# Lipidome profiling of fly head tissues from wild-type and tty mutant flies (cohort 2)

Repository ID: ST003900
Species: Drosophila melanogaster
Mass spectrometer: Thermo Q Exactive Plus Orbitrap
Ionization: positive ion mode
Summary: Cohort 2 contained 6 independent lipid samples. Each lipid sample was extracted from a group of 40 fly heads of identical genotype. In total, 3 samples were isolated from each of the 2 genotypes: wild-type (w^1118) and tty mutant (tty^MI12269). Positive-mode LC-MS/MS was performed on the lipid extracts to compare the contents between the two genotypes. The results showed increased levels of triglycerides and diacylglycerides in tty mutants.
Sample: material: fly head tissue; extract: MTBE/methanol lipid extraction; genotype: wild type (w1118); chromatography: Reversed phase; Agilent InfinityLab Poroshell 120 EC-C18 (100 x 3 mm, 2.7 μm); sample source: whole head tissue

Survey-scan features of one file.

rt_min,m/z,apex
6.27,713.447,1.2e5
6.27,691.434,1.4e5
6.28,647.408,1.4e5
6.29,669.421,1.7e5
6.35,625.395,1.3e5
6.47,481.146,4.2e5
6.47,367.235,2.4e5
6.48,476.191,5.7e5
6.49,332.994,3.5e5
6.49,482.149,1.5e5
6.51,459.164,4.3e5
6.53,477.194,1.5e5
6.55,407.301,1.7e5
6.56,838.615,9.7e5
6.56,852.630,7.7e5
6.56,436.316,2.6e5
6.56,435.332,2.5e5
6.56,434.312,1.9e5
6.56,854.637,1.6e5
6.56,754.519,1.2e5
6.57,492.398,2.8e5
6.57,481.247,2.6e5
6.57,460.168,1.3e5
6.59,1144.791,1.3e5
6.59,512.928,1.3e5
6.59,491.394,8.4e5
6.59,480.243,7.2e5
6.59,450.351,6.9e5
6.59,853.634,4.5e5
6.59,789.466,3.2e5
6.59,399.238,2.0e5
6.59,840.621,1.4e5
6.59,416.212,1.3e5
6.59,462.298,1.3e5
6.60,474.227,1.9e5
6.62,1143.788,1.4e5
6.63,422.320,4.7e5
6.63,753.516,2.9e5
6.63,396.294,2.6e5
6.63,466.373,2.5e5
6.63,440.285,1.3e5
6.66,317.016,2.7e5
6.70,436.943,4.6e5
6.71,686.431,1.9e5
6.71,730.457,1.5e5
6.71,449.148,1.2e5
6.72,518.946,2.5e5
6.72,483.190,1.5e5
6.72,553.204,1.2e5
6.78,332.994,4.3e5
6.78,338.962,2.1e5
6.78,354.939,7.1e5
6.78,468.190,6.1e5
6.78,642.405,1.3e5
6.79,473.146,4.8e5
6.79,578.227,2.6e5
6.80,466.175,1.9e5
6.80,495.128,1.2e5
6.88,442.960,1.9e5
6.89,360.957,8.0e5
6.95,426.306,1.2e5
7.04,382.280,1.2e5
7.07,343.209,1.4e5
7.10,727.463,1.2e5
7.11,338.108,6.1e5
7.11,353.078,1.4e5
7.12,683.437,1.6e5
7.12,705.450,1.4e5
7.13,327.008,4.3e5
7.15,661.424,1.5e5
7.17,639.411,1.3e5
7.17,331.002,1.2e5
7.21,307.272,1.5e5
7.33,332.149,8.9e5
7.33,624.207,3.6e5
7.34,315.122,8.7e5
7.36,333.152,1.9e5
7.36,625.211,1.3e5
7.37,316.126,1.8e5
7.39,402.227,4.0e5
7.40,329.229,1.4e5
7.41,301.285,3.6e5
7.41,479.110,2.8e5
7.41,354.285,1.9e5
7.41,441.154,1.6e5
7.43,307.151,2.2e5
7.44,307.248,1.5e5
7.49,591.210,4.7e5
7.52,573.180,6.2e5
7.52,479.359,3.4e5
7.52,493.374,3.0e5
7.53,392.254,2.4e5
7.53,409.280,1.4e5
7.55,575.195,2.6e5
7.55,595.162,2.8e5
7.55,552.285,1.9e5
7.55,465.180,1.6e5
7.56,566.300,1.2e5
7.57,482.206,2.3e5
7.57,758.489,1.2e5
7.58,487.162,2.6e5
7.59,311.219,1.9e5
7.60,419.059,1.9e5
7.61,439.044,4.9e5
7.61,485.146,1.2e5
7.62,663.290,2.5e5
7.63,417.062,2.9e5
7.64,714.463,1.2e5
7.65,559.366,1.7e5
7.66,588.382,1.2e5
7.68,873.557,1.3e5
7.68,432.250,4.7e5
7.68,365.277,3.0e5
7.68,343.295,1.8e5
7.69,425.148,9.2e5
7.69,404.219,6.5e5
7.69,851.544,1.9e5
7.69,489.209,1.4e5
7.70,829.531,3.2e5
7.70,792.494,1.5e5
7.71,559.032,1.8e5
7.71,573.707,1.5e5
7.71,460.282,1.2e5
7.72,807.518,4.6e5
7.72,484.254,4.4e5
7.72,544.356,2.2e5
7.72,409.237,1.9e5
7.72,770.481,1.9e5
7.72,764.996,1.3e5
7.73,529.681,2.5e5
7.73,787.982,1.3e5
7.74,785.504,6.5e5
7.74,748.468,2.4e5
7.74,765.969,1.7e5
7.74,770.983,1.4e5
7.75,763.491,8.8e5
7.75,704.944,2.1e5
7.75,721.943,2.1e5
7.75,515.006,2.0e5
7.75,370.295,1.3e5
7.75,799.502,1.2e5
7.77,741.478,1.1e6
7.77,764.495,3.2e5
7.77,431.219,2.7e5
7.77,726.455,2.7e5
7.77,743.956,2.3e5
7.78,440.277,6.7e5
7.78,321.242,4.5e5
7.78,704.442,3.0e5
7.78,408.347,2.8e5
7.78,422.362,2.1e5
7.78,777.489,1.4e5
7.79,304.284,4.0e5
7.79,682.930,2.3e5
7.79,462.259,2.1e5
7.79,722.445,1.6e5
7.79,742.983,1.4e5
7.79,720.970,1.3e5
7.79,485.655,1.2e5
7.80,315.156,1.5e5
7.80,698.957,1.4e5
7.81,699.930,2.6e5
7.81,302.269,1.8e5
7.81,500.330,1.6e5
7.81,755.476,1.9e5
7.81,668.430,1.2e5
7.82,616.176,9.8e5
7.82,719.967,8.8e5
7.82,682.429,3.4e5
7.82,677.917,2.6e5
7.82,456.287,1.8e5
7.82,391.164,1.5e5
7.82,441.372,1.5e5
7.82,302.305,1.4e5
7.82,777.990,1.4e5
7.82,470.303,1.2e5
7.82,386.209,1.2e5
7.83,455.387,2.6e5
7.83,733.463,2.4e5
7.83,698.179,1.7e5
7.84,654.429,3.0e5
7.84,310.201,1.7e5
7.84,369.182,1.5e5
7.85,638.403,2.7e5
7.85,616.390,2.4e5
7.85,337.234,2.3e5
7.85,382.316,1.7e5
7.85,680.395,1.3e5
7.86,660.416,2.8e5
7.86,678.419,1.7e5
7.86,656.406,1.5e5
7.87,646.417,1.3e5
7.87,469.403,1.2e5
7.87,711.450,2.2e5
7.87,393.129,1.5e5
7.88,616.891,1.5e5
7.89,631.413,8.9e5
7.89,594.377,2.1e5
7.89,572.364,2.0e5
7.89,633.891,1.7e5
